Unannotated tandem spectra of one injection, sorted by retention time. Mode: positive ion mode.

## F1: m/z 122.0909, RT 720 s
<peaks>
105.0633[100]
107.0077[15]
122.0928[20]
</peaks>

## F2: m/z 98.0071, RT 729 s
<peaks>
78.9922[24]
86.9980[100]
95.0050[29]
96.0041[56]
</peaks>

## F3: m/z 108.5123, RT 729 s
<peaks>
86.0007[8]
86.9975[100]
96.0033[68]
96.0406[8]
96.0646[6]
</peaks>

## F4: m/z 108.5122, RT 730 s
<peaks>
86.9965[90]
92.0032[24]
96.0030[100]
97.0033[28]
99.9412[14]
105.0080[15]
</peaks>

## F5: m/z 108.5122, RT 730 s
<peaks>
81.9921[9]
86.0010[11]
86.9965[100]
90.9416[12]
91.0112[11]
96.0047[56]
105.0086[12]
106.0110[9]
</peaks>

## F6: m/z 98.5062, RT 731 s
<peaks>
85.9981[16]
86.9977[84]
90.9398[32]
96.0023[91]
97.0039[100]
</peaks>

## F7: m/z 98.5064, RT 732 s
<peaks>
77.9922[9]
81.0624[4]
85.9986[10]
86.9984[65]
90.9405[6]
95.0052[9]
96.0033[100]
97.0020[17]
</peaks>

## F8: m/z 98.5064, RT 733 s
<peaks>
77.9918[7]
86.9971[78]
87.9973[31]
88.9948[10]
90.9408[24]
91.9420[10]
95.0058[11]
96.0028[100]
97.0034[19]
</peaks>

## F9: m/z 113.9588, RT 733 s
<peaks>
74.9313[8]
90.9410[77]
97.9857[7]
99.9421[5]
100.9393[31]
108.9505[6]
110.9560[4]
111.0094[13]
113.9556[100]
</peaks>

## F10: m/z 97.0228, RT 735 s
<peaks>
77.9925[11]
86.9979[100]
90.9405[6]
94.0046[10]
95.0078[8]
97.0229[8]
</peaks>

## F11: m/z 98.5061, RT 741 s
<peaks>
86.9962[100]
87.9994[9]
90.9429[7]
95.0065[9]
96.0046[45]
97.0010[8]
</peaks>

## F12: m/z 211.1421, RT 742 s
<peaks>
80.0405[5]
84.9484[5]
86.0885[14]
98.0538[6]
114.1019[4]
115.0890[5]
137.0635[6]
143.9973[3]
149.9374[12]
150.0758[5]
154.0727[4]
160.8925[5]
165.1343[4]
168.0210[3]
169.0159[6]
169.9432[3]
176.9910[6]
179.0559[5]
183.1479[10]
186.9560[3]
186.9822[3]
188.0188[4]
189.7929[4]
190.0927[6]
204.9973[3]
206.0264[4]
208.9282[5]
211.1405[100]
</peaks>

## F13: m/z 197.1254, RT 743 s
<peaks>
85.9398[7]
97.9875[9]
100.0692[10]
104.9471[7]
120.9490[5]
123.0876[11]
124.1083[7]
125.1111[9]
133.9517[7]
150.8400[8]
150.9539[7]
150.9715[9]
151.9679[8]
152.9724[5]
154.0685[9]
158.9991[9]
169.1166[8]
169.1283[9]
177.0826[12]
178.9662[7]
187.0760[11]
197.1286[100]
</peaks>

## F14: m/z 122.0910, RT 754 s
<peaks>
77.0330[7]
79.0458[6]
98.9718[5]
101.0309[6]
105.0640[100]
107.0668[3]
122.0875[15]
</peaks>

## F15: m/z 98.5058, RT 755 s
<peaks>
86.0009[12]
86.9962[44]
88.0166[11]
95.0053[8]
96.0023[100]
</peaks>

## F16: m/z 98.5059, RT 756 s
<peaks>
86.9974[55]
90.9385[10]
95.0076[9]
96.0031[100]
</peaks>

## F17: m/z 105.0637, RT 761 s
<peaks>
79.0479[8]
90.0124[9]
99.0180[11]
103.0493[13]
105.0629[100]
</peaks>

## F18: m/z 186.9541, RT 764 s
<peaks>
84.9471[30]
85.0209[22]
90.9397[20]
97.9622[18]
102.9642[29]
105.9297[18]
115.0422[20]
118.9344[17]
123.9396[18]
128.9454[19]
135.9431[33]
139.1198[26]
146.9930[25]
152.9673[24]
153.9527[49]
159.9609[31]
160.0588[34]
163.1114[22]
163.9371[100]
164.9573[20]
168.0699[38]
168.1630[34]
168.9728[24]
169.0084[20]
170.0670[25]
173.0759[66]
176.0594[29]
181.9452[72]
</peaks>

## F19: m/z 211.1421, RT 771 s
<peaks>
84.9520[3]
85.0312[3]
86.0870[11]
86.9449[3]
89.9601[5]
98.0568[4]
102.9645[2]
114.0516[2]
138.1291[4]
153.0730[4]
154.0702[2]
174.9935[2]
175.9617[3]
178.0138[6]
183.1468[14]
190.0065[3]
211.1425[100]
</peaks>

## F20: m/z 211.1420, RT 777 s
<peaks>
84.9547[4]
86.0891[18]
98.0542[2]
110.0532[2]
114.0872[2]
125.9795[1]
131.0675[3]
131.8888[2]
133.9631[2]
138.1209[4]
140.0456[1]
141.0219[3]
154.0779[3]
161.9955[2]
167.0467[2]
168.1344[2]
182.1388[2]
183.1357[2]
183.7957[2]
183.9640[2]
184.0933[2]
185.1498[1]
187.0313[2]
195.0748[2]
195.1097[2]
211.1422[100]
</peaks>

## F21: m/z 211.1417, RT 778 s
<peaks>
86.0897[17]
98.0508[5]
99.0556[2]
105.0278[2]
111.0333[1]
114.0865[2]
123.0598[2]
129.9157[2]
134.9449[2]
138.1225[2]
143.9919[3]
154.0809[2]
155.0713[1]
163.9356[3]
176.9800[2]
180.0426[3]
183.0125[2]
183.1471[13]
184.1436[3]
185.1684[2]
211.1429[100]
</peaks>

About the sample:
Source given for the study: Homo sapiens
Acquired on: maXis
Study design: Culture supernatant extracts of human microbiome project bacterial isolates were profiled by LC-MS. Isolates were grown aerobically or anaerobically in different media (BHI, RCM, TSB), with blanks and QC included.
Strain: Ralstonia sp. 5 2 56FAA
Method: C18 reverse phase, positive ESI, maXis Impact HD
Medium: tryptic soy broth
Setting: aerobic
Material: culture supernatant
Extract: SPE, 100% methanol elution
Data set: HMP cultures full set
Tags: bacteria, cultures, gut
